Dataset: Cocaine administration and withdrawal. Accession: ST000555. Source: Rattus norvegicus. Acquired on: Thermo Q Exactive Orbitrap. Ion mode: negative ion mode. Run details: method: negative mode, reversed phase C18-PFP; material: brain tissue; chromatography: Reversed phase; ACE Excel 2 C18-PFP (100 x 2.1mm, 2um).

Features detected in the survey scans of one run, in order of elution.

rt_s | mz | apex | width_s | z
321 | 619.3 | 1.3e6 | 2 | 1
321 | 520.4 | 1.8e5 | 2 | -
321 | 699.4 | 7.4e4 | 2 | 1
321 | 887.3 | 4.0e4 | 4 | -
321 | 986.7 | 4.0e4 | 2 | -
321 | 559.5 | 3.9e4 | 3 | 1
321 | 241.3 | 3.7e6 | 2 | 1
321 | 494.8 | 4.3e5 | 1 | -
321 | 520.0 | 1.0e5 | 3 | -
322 | 595.3 | 2.1e6 | 2 | 1
322 | 235.2 | 7.0e4 | 1 | -
322 | 617.1 | 4.0e4 | 2 | -
322 | 891.0 | 3.7e4 | 4 | -
322 | 831.6 | 3.7e4 | 1 | -
322 | 315.2 | 5.6e4 | 1 | -
322 | 876.6 | 5.5e4 | 3 | -
322 | 873.2 | 5.4e4 | 5 | -
322 | 327.2 | 3.1e6 | 2 | 1
322 | 889.3 | 6.3e4 | 2 | -
322 | 654.5 | 5.1e4 | 2 | -
322 | 401.1 | 3.8e4 | 2 | -
323 | 303.3 | 2.1e7 | 2 | 1
323 | 481.3 | 9.6e5 | 2 | 1
323 | 583.7 | 5.6e5 | 2 | 1
323 | 558.2 | 5.3e5 | 3 | -
323 | 630.6 | 2.0e5 | 2 | 1
323 | 387.0 | 7.8e4 | 2 | -
323 | 634.9 | 7.7e4 | 2 | 1
323 | 377.2 | 6.3e4 | 2 | -
323 | 749.2 | 4.8e4 | 2 | -
323 | 659.6 | 4.0e4 | 5 | -
323 | 363.2 | 3.8e4 | 2 | -
323 | 279.3 | 4.6e7 | 2 | 1
323 | 558.9 | 4.8e6 | 2 | 1
323 | 606.9 | 8.4e5 | 2 | 1
323 | 325.0 | 5.9e5 | 2 | 1
323 | 339.3 | 3.2e5 | 2 | 1
323 | 348.8 | 2.7e5 | 2 | 1
323 | 605.3 | 7.8e4 | 3 | -
323 | 632.9 | 6.4e4 | 4 | 1
